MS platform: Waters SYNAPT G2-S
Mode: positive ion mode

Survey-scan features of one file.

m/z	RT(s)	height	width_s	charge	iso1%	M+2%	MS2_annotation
479.153	148	2.2e3	20	-	-	-
328.211	152	3.0e4	15	1	17	-
146.060	152	1.7e4	15	-	-	-
135.044	152	1.4e4	15	-	-	-
239.089	152	1.1e4	15	-	-	-
381.116	152	1.1e4	15	-	-	-
411.162	152	5.7e3	20	-	-	-
205.086	152	4.8e3	15	-	-	-
263.090	152	2.9e3	32	-	-	-
269.136	152	2.2e3	46	-	-	-
211.144	157	3.2e4	17	-	-	-
334.092	157	1.4e4	17	-	-	-
330.227	157	5.9e3	13	-	-	-
351.094	157	5.5e3	15	-	-	-
369.151	157	4.6e3	17	-	-	-
266.103	157	4.6e3	20	-	-	-
242.081	157	4.1e3	20	-	-	-
316.082	157	3.9e3	20	-	-	-
373.146	157	2.7e3	41	-	-	-
303.087	157	2.5e3	49	-	-	-
355.099	157	2.2e3	58	-	-	-
374.084	160	1.5e5	13	1	15	-
130.066	160	5.4e4	13	-	-	-
199.021	160	5.1e4	17	-	-	-
451.193	160	3.3e4	17	1	21	-
176.071	160	3.2e4	17	-	-	-
383.131	160	1.2e4	32	-	-	-
177.127	160	9.9e3	17	-	-	-
429.211	160	8.3e3	12	-	-	-
423.162	160	7.3e3	29	-	-	-
411.200	160	6.0e3	20	-	-	-
365.120	160	4.6e3	24	-	-	-
253.180	160	4.1e3	12	-	-	-
232.029	160	4.1e3	17	-	-	-
152.986	160	2.6e3	17	-	-	-
121.066	160	2.4e3	22	-	-	-
201.956	160	2.4e3	17	-	-	-
196.976	160	2.1e3	24	-	-	-
467.158	160	2.0e3	12	-	-	-
344.206	165	4.3e4	13	-	-	-
206.079	165	3.0e4	17	-	-	-
193.086	165	6.2e3	25	-	-	-
151.076	165	5.6e3	20	-	-	-
109.065	165	5.2e3	22	-	-	-
409.110	165	3.6e3	29	-	-	-
249.074	165	3.2e3	29	-	-	-
293.138	165	2.4e3	29	-	-	-
235.095	165	1.9e3	71	-	-	-
396.169	165	1.8e3	24	-	-	-
519.219	169	2.9e4	20	-	-	-
191.071	169	2.6e4	12	-	-	-
397.110	169	2.1e4	17	-	-	-
285.185	169	1.5e4	24	-	-	-
221.079	169	8.9e3	17	-	-	-
163.076	169	6.2e3	17	-	-	-
387.162	169	5.5e3	20	-	-	-
167.071	169	4.6e3	24	-	-	-
179.987	169	4.1e3	25	-	-	-
239.126	169	3.9e3	29	-	-	-
249.110	169	3.6e3	20	-	-	-
297.112	169	2.1e3	29	-	-	-
230.079	169	2.0e3	20	-	-	-
279.131	174	9.9e4	20	-	-	-
399.125	174	1.4e4	15	-	-	-
288.084	174	1.4e4	24	-	-	-
407.094	174	9.3e3	15	-	-	-
130.050	174	9.0e3	15	-	-	-
147.078	174	3.7e3	15	-	-	-
307.115	177	4.1e3	29	-	-	-
265.105	177	2.9e3	44	-	-	-
217.159	177	2.2e3	29	-	-	-
461.105	181	1.2e4	33	-	-	-
209.079	181	6.0e3	15	-	-	-
521.234	181	5.8e3	29	-	-	-
381.115	181	4.7e3	20	-	-	-
321.149	181	4.5e3	17	-	-	-
239.089	181	3.5e3	24	-	-	-
123.081	181	3.2e3	15	-	-	-
323.157	181	2.7e3	32	-	-	-
453.208	181	2.6e3	50	-	-	-
191.071	185	4.3e4	13	-	-	-	C11H11O3+
163.076	185	4.8e3	17	-	-	-
387.162	189	1.0e5	12	-	-	-	C16H28NaO9+
463.157	189	1.4e4	17	-	-	-
311.148	189	1.4e4	20	-	-	-
293.137	189	9.9e3	17	-	-	-
291.131	189	7.1e3	13	-	-	-
409.145	189	5.9e3	17	-	-	-
247.133	189	4.6e3	17	-	-	-
300.087	189	4.1e3	12	-	-	-
369.207	189	3.9e3	28	-	-	-
275.127	189	3.7e3	17	-	-	-
260.090	189	2.6e3	32	-	-	-
120.081	189	2.2e3	37	-	-	-
327.105	189	2.2e3	28	-	-	-
346.222	194	3.5e4	20	-	-	-
483.146	194	9.4e3	45	-	-	-
130.066	194	4.2e3	17	-	-	-
146.060	194	2.6e3	25	-	-	-
345.152	197	1.8e4	25	-	-	-
273.167	197	2.4e3	20	-	-	-
473.199	197	2.3e3	28	-	-	-
135.045	202	9.2e3	15	-	-	-
462.233	202	5.9e3	20	1	24	-
203.070	202	2.1e3	15	-	-	-
316.212	202	1.8e3	15	-	-	-
221.078	205	1.4e4	17	-	-	-
237.043	205	7.6e3	17	-	-	-
411.198	205	6.8e3	12	-	-	-
135.081	205	4.5e3	24	-	-	-
193.053	205	4.0e3	24	-	-	-
328.212	205	4.0e3	17	-	-	-
371.167	205	3.4e3	17	-	-	-
243.061	205	3.3e3	20	-	-	-
304.157	205	3.1e3	12	-	-	-
163.075	205	1.9e3	17	-	-	-
349.089	209	1.7e4	20	-	-	-
225.110	209	4.7e3	20	-	-	-
425.141	209	4.5e3	20	-	-	-
358.222	209	3.2e3	20	-	-	-
130.050	209	2.6e3	15	-	-	-
332.243	214	3.4e3	15	-	-	-
483.146	217	2.7e4	21	1	23	-
267.121	217	8.1e3	17	-	-	-
354.227	217	7.1e3	23	-	-	-
269.089	217	5.3e3	17	-	-	-
130.066	217	5.3e3	28	-	-	-
207.101	217	3.3e3	17	-	-	-
165.055	217	1.8e3	12	-	-	-
481.131	222	8.6e3	25	-	-	-
383.131	222	6.8e3	23	1	23	-
193.120	222	6.2e3	17	-	-	-
233.116	222	5.2e3	25	-	-	-
137.060	222	2.5e3	17	-	-	-
251.126	222	2.2e3	20	-	-	-
131.050	226	5.0e4	21	-	-	-
449.102	226	9.1e3	13	-	-	-
425.142	226	4.0e3	20	-	-	-
118.065	226	3.7e3	17	-	-	-
269.136	226	2.1e3	40	-	-	-
497.126	226	1.9e3	20	-	-	-
421.109	226	1.8e3	20	-	-	-
273.076	230	7.1e3	17	-	-	-
185.115	230	6.1e3	15	-	-	-
241.068	230	5.9e3	15	-	-	-
407.131	230	2.0e3	35	-	-	-
274.201	234	1.4e4	20	-	-	-
160.991	237	9.9e3	17	-	-	-
328.212	237	7.1e3	15	-	-	-
207.982	237	3.2e3	17	-	-	-
509.162	242	4.4e4	21	-	-	-
161.060	242	8.3e3	25	-	-	-
265.105	242	4.4e3	17	1	16	-
133.065	242	2.8e3	20	-	-	-
397.146	242	2.0e3	33	-	-	-
211.094	245	5.2e3	21	-	-	-
139.007	245	4.2e3	21	-	-	-
233.077	245	3.3e3	21	-	-	-
409.147	245	3.0e3	17	-	-	-
369.151	250	1.2e6	13	1	14	2	C16H26NaO8+
311.149	250	6.3e4	13	-	-	-	C16H23O6+
193.062	250	3.6e4	17	-	-	-
385.119	250	2.5e4	20	1	13	-
184.057	250	2.5e4	17	-	-	-
519.218	250	2.4e4	21	-	-	-
135.117	250	2.1e4	13	-	-	-
400.081	250	1.6e4	21	1	37	-
391.133	250	1.6e4	13	-	-	-
193.120	250	1.5e4	13	-	-	-
107.086	250	1.3e4	13	-	-	-
153.128	250	1.2e4	24	-	-	-
285.185	250	1.1e4	13	-	-	-
431.122	250	6.7e3	25	1	20	-
275.128	250	6.3e3	20	-	-	-
172.976	250	5.8e3	17	-	-	-
403.089	250	5.4e3	13	-	-	-
231.138	250	3.3e3	28	-	-	-
118.066	250	3.1e3	13	-	-	-
105.070	250	2.9e3	17	-	-	-
141.018	250	2.9e3	35	-	-	-
159.117	250	2.4e3	17	-	-	-
249.148	250	2.4e3	17	-	-	-
232.997	250	2.0e3	32	-	-	-
459.119	250	1.9e3	40	-	-	-
201.128	250	1.9e3	28	-	-	-
163.112	250	1.9e3	24	-	-	-
223.132	250	1.8e3	32	-	-	-
271.165	254	9.9e4	17	-	-	-
130.050	254	1.7e4	17	-	-	-
505.240	254	1.3e4	20	-	-	-
254.139	254	1.2e4	17	-	-	-
286.201	254	8.5e3	20	1	27	-
315.129	254	7.8e3	25	-	-	-
125.096	254	7.6e3	17	-	-	-
330.227	254	5.8e3	17	-	-	-
295.152	254	4.3e3	17	-	-	-
253.154	254	2.9e3	20	-	-	-
429.172	259	9.4e3	17	1	18	-
221.077	259	3.9e3	15	-	-	-
203.071	262	2.0e3	12	-	-	-
